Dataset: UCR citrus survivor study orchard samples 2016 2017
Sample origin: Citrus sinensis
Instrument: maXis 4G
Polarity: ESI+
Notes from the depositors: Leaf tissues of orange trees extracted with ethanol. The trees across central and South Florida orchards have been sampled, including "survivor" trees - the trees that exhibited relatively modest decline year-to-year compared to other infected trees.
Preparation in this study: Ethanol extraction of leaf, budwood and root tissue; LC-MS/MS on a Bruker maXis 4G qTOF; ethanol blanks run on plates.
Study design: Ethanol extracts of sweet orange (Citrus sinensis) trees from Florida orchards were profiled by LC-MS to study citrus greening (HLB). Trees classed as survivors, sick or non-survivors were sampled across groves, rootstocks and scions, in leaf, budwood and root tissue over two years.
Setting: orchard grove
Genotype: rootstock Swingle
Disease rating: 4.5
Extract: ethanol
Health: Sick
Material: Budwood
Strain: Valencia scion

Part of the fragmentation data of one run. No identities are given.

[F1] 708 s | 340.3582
**strong (above 30% of base peak)** 340.3593
**medium (5-30%)** 338.1051, 282.0881, 269.3073, 266.2520, 161.9776
**weak (below 5%)** 338.3599, 321.3052, 315.9004, 272.9716, 187.0750, 163.0742, 162.9120, 128.1074

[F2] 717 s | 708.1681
**strong (above 30% of base peak)** 708.1699, 283.0349, 169.0569
**medium (5-30%)** 706.5543, 671.0275, 668.5399, 638.7384, 531.0271, 521.0657, 511.1891, 419.7566, 417.7134, 356.0653, 297.0884, 283.8984, 270.9722, 226.0387, 214.1421, 210.0136, 196.0854, 190.0471, 188.0638, 175.1288, 162.8918, 148.0391, 126.0524, 107.9747, 87.0397

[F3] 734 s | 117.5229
**strong (above 30% of base peak)** 115.5217

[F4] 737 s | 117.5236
**strong (above 30% of base peak)** 95.9518, 91.0553

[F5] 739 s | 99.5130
**strong (above 30% of base peak)** 97.0120, 88.0042
**medium (5-30%)** 84.9465, 83.0868, 78.9992

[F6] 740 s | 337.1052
**strong (above 30% of base peak)** 337.1069
**medium (5-30%)** 335.2954, 321.3186, 302.9615, 297.3416, 291.1943, 218.8612, 211.8909, 200.8958, 192.9986, 190.8989, 185.1204, 181.1599, 157.1261, 82.9428
**weak (below 5%)** 316.8419, 288.8796, 199.1422, 99.0658

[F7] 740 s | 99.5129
**strong (above 30% of base peak)** 97.0095, 88.0059
**medium (5-30%)** 87.0073

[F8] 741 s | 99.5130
**strong (above 30% of base peak)** 97.0093
**medium (5-30%)** 88.0967, 87.9948, 87.9442, 83.0880, 78.9995

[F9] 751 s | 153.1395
**strong (above 30% of base peak)** 153.1420
**medium (5-30%)** 137.0931, 136.0430, 124.0882, 112.0798, 109.9314

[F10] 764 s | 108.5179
**strong (above 30% of base peak)** 106.0161, 98.0121

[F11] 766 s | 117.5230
**strong (above 30% of base peak)** 115.9665, 99.9501, 97.0118, 74.9404

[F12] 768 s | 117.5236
**strong (above 30% of base peak)** 115.9625, 99.9648, 98.0948, 76.9335

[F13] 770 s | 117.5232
**strong (above 30% of base peak)** 114.8797, 112.9469, 110.9625, 106.9484, 102.9579, 76.9307

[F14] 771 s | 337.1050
**strong (above 30% of base peak)** 337.1053
**medium (5-30%)** 335.2559, 288.8762, 238.1327, 173.1328, 171.0150, 128.9530, 85.1035, 81.0677
**weak (below 5%)** 312.1215, 308.9112, 295.1706, 227.0677, 156.8574

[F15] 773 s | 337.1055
**strong (above 30% of base peak)** 337.1053
**medium (5-30%)** 335.1533, 323.1711, 314.0418, 308.9166, 294.9315, 294.0222, 202.9010, 167.9250, 82.9436
**weak (below 5%)** 296.6854, 296.3270, 281.1178, 260.8766, 241.0310, 179.1812, 109.1017

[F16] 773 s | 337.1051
**strong (above 30% of base peak)** 337.1047
**medium (5-30%)** 287.9962, 252.0343, 181.2058, 113.0810
**weak (below 5%)** 331.9067, 308.1833, 297.1774, 296.3282, 218.9313, 204.0172, 189.9475, 184.8897, 100.0073, 86.0611

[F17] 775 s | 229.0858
**strong (above 30% of base peak)** 229.0883
**medium (5-30%)** 214.0692, 213.0567, 211.0766, 187.0725, 187.0449, 186.9779, 186.9504, 186.0733, 184.8886, 183.1364, 168.0661, 163.9653, 145.9499
**weak (below 5%)** 227.0647, 206.1808, 201.9702, 175.0307, 173.0567, 148.0834, 145.0990, 131.0495

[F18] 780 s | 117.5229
**strong (above 30% of base peak)** 117.9576, 116.9706
**medium (5-30%)** 117.9353, 117.0693, 116.0624

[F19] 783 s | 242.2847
**strong (above 30% of base peak)** 242.2863
**medium (5-30%)** 200.1254, 198.2240, 121.0568, 84.0920
**weak (below 5%)** 238.9797, 238.8781, 201.0564, 188.0707, 177.9839, 162.9077

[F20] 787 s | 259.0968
**strong (above 30% of base peak)** 259.0997, 229.0479
**medium (5-30%)** 257.2575, 255.9089, 251.9283, 244.0789, 243.0656, 228.0741, 227.0744, 226.0622, 220.8718, 213.0840, 213.0559, 205.0491, 205.0184, 203.0401, 201.0590, 194.8687, 189.0561, 147.0414, 90.9774
**weak (below 5%)** 240.2516, 238.8744, 217.0609, 205.1833, 158.8063

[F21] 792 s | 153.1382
**strong (above 30% of base peak)** 153.1362
**medium (5-30%)** 136.0436, 135.0632, 125.0849, 124.0843
**weak (below 5%)** 110.0675

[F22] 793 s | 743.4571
**strong (above 30% of base peak)** 743.4548, 599.4935, 595.4760, 148.9969
**medium (5-30%)** 740.5233, 703.0233, 697.0478, 617.4471, 603.5364, 601.5141, 600.5344, 596.4650, 483.2441, 473.2995, 465.2377, 463.2023, 443.2531, 416.7678, 352.8036, 261.2180, 258.9182, 230.1838, 220.1520, 191.9045, 170.9825, 147.1161, 123.1149, 95.0882

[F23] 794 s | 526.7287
**strong (above 30% of base peak)** 190.9007
**medium (5-30%)** 524.3649, 524.1773, 522.4487, 511.3883, 499.0157, 444.7139, 410.7696, 375.9292, 368.3542, 367.0297, 365.9295, 327.2050, 313.1404, 302.8180, 294.0015, 284.9046, 210.9171, 208.9119, 192.9437, 192.9029, 192.1247, 191.9085, 177.9988, 158.9643, 158.0440, 132.9888, 96.9246

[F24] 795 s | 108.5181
**strong (above 30% of base peak)** 98.0085, 93.0474

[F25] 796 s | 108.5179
**strong (above 30% of base peak)** 98.0163, 97.1275, 79.0012

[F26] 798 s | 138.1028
**strong (above 30% of base peak)** 138.1008
**medium (5-30%)** 125.9587, 121.0780, 116.9688, 115.9666, 95.0592, 80.9379, 80.0526

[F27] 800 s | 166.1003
**strong (above 30% of base peak)** 166.0982, 124.0857
**medium (5-30%)** 155.0250, 149.0755, 148.0875, 132.0565, 127.0872, 125.0762, 123.8647, 110.0628, 83.0565, 80.9475
**weak (below 5%)** 126.0723, 125.9465

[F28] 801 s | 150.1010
**strong (above 30% of base peak)** 150.1033, 80.9475
**medium (5-30%)** 135.0843, 134.0850, 110.0874, 101.9737, 82.9463

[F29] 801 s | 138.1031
**strong (above 30% of base peak)** 138.1039
**medium (5-30%)** 126.9703, 120.0843, 119.9559, 116.9725, 109.0770, 97.0760

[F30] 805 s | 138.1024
**strong (above 30% of base peak)** 138.1030
**medium (5-30%)** 120.0847

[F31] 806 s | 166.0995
**strong (above 30% of base peak)** 166.0996, 124.0855
**medium (5-30%)** 149.0859, 148.0874, 147.0850, 126.0979, 125.0846, 124.9425, 83.0606
**weak (below 5%)** 123.0908, 80.9465

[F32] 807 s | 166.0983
**strong (above 30% of base peak)** 166.1006, 124.0901
**medium (5-30%)** 149.0870, 130.9696, 125.0864, 125.0667, 124.0631, 109.0773, 84.0791, 84.0432, 80.9395
**weak (below 5%)** 149.1049, 137.0642, 126.1425

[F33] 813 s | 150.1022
**strong (above 30% of base peak)** 150.1051
**medium (5-30%)** 123.0566, 108.0566, 104.0506, 82.9441, 80.9482
**weak (below 5%)** 135.0663

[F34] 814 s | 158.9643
**strong (above 30% of base peak)** 90.9776
**medium (5-30%)** 158.9659, 135.9707, 94.9429, 91.9826
**weak (below 5%)** 132.0842, 117.0638

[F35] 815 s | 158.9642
**strong (above 30% of base peak)** 90.9772
**medium (5-30%)** 141.1030, 134.9769, 120.0803, 117.9648, 101.9450, 98.0352
**weak (below 5%)** 141.9822, 116.0466

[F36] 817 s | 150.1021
**strong (above 30% of base peak)** 150.1049
**medium (5-30%)** 136.0930, 134.0916, 133.0770, 119.0590, 111.0184, 105.0335, 80.9470, 80.9306

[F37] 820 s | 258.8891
**strong (above 30% of base peak)** 229.0500, 90.9764
**medium (5-30%)** 257.2621, 257.1384, 244.0708, 243.0662, 241.1438, 236.8960, 230.0539, 227.0684, 218.1360, 217.0440, 212.1049, 205.0428, 202.0255, 200.0840, 199.0648, 194.1020, 190.9756, 189.0591, 180.1093, 163.1504, 161.0592

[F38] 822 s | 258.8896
**strong (above 30% of base peak)** 90.9762
**medium (5-30%)** 257.1206, 244.0767, 240.2741, 232.0728, 231.2383, 230.0456, 229.0508, 228.0786, 227.0706, 217.0429, 212.1302, 206.0568, 205.0523, 202.0263, 200.0757, 192.0768, 191.0323, 190.8980, 173.0983, 171.0722, 150.0757, 132.0022, 94.9615, 80.9467

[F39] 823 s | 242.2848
**strong (above 30% of base peak)** 242.2870
**medium (5-30%)** 203.1604, 202.9992, 201.1130, 200.0959, 191.9993, 186.0888, 184.8899, 171.0951, 149.1075, 147.0921, 90.9730, 85.0984
**weak (below 5%)** 205.1175, 161.9596

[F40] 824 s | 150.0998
**strong (above 30% of base peak)** 80.9472
**medium (5-30%)** 137.0935, 134.0955, 134.0628, 133.0778, 132.0794, 111.0877, 111.0663, 110.9048, 110.0930, 110.0686, 109.0385, 83.0587

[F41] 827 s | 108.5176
**strong (above 30% of base peak)** 108.0820
**medium (5-30%)** 108.9780, 108.5196, 107.9680

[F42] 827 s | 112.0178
**strong (above 30% of base peak)** 106.0159, 98.0074, 97.0106
**medium (5-30%)** 110.1013, 110.0183, 109.0177, 107.0124, 100.1105, 100.0212, 98.9982, 97.1024, 89.0001, 88.0070, 84.0567, 78.9983

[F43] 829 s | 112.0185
**strong (above 30% of base peak)** 109.0190, 107.0122, 106.0156, 100.0149, 98.0085, 97.0091, 88.0042
**medium (5-30%)** 112.0182, 110.0148, 109.9943, 102.0100, 101.0102

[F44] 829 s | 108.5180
**strong (above 30% of base peak)** 108.0816, 108.0525, 107.9689, 107.9496

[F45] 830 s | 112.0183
**strong (above 30% of base peak)** 106.0160, 97.0098, 88.0034
**medium (5-30%)** 112.0170, 110.0169, 109.0199, 109.0039, 107.0115, 100.0153, 98.0072, 89.0055, 80.0482

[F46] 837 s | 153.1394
**strong (above 30% of base peak)** 153.1413
**medium (5-30%)** 136.0860, 135.0673, 134.0580, 124.0871

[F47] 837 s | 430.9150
**strong (above 30% of base peak)** 226.9504, 90.9775
**medium (5-30%)** 429.3731, 429.3097, 429.2202, 428.7263, 405.9726, 389.0173, 369.0435, 362.9333, 362.9001, 362.1737, 348.9129, 347.0303, 320.8613, 319.8858, 296.8608, 254.1138, 239.9851, 228.9495, 227.9573, 184.8848, 158.9610, 101.0446, 80.9483
**weak (below 5%)** 423.9772

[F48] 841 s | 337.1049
**strong (above 30% of base peak)** 337.1060
**weak (below 5%)** 335.1112, 304.3066, 294.2100, 279.2792, 277.9915, 250.8790, 239.1543, 229.1093, 212.8714, 211.0164, 165.9235, 135.0063

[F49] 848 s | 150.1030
**strong (above 30% of base peak)** 150.1004, 80.9482
**medium (5-30%)** 141.0869, 137.0945, 135.0667, 124.0876, 123.1006, 122.0947, 109.0773, 107.9695, 97.0678, 82.9453

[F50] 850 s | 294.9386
**strong (above 30% of base peak)** 226.9512, 158.9645, 90.9778
**medium (5-30%)** 293.2408, 293.2018, 293.1166, 276.8808, 268.8550, 255.2893, 254.2923, 254.2699, 238.1154, 226.9206, 221.0853, 215.0818, 179.1795, 162.1058, 158.9346, 153.0205, 109.1001, 82.9459, 80.9472
**weak (below 5%)** 252.8768, 190.1056, 159.1798, 98.9416

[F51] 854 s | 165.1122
**strong (above 30% of base peak)** 165.1114
**medium (5-30%)** 150.0797, 149.0827, 149.0644, 148.0878, 137.0674, 136.8642, 133.0732, 125.1131, 125.0837, 124.1082, 124.0851, 123.0946, 123.0520, 122.0758, 118.9667, 84.0397, 83.0586
**weak (below 5%)** 138.0882, 119.9760, 96.9235
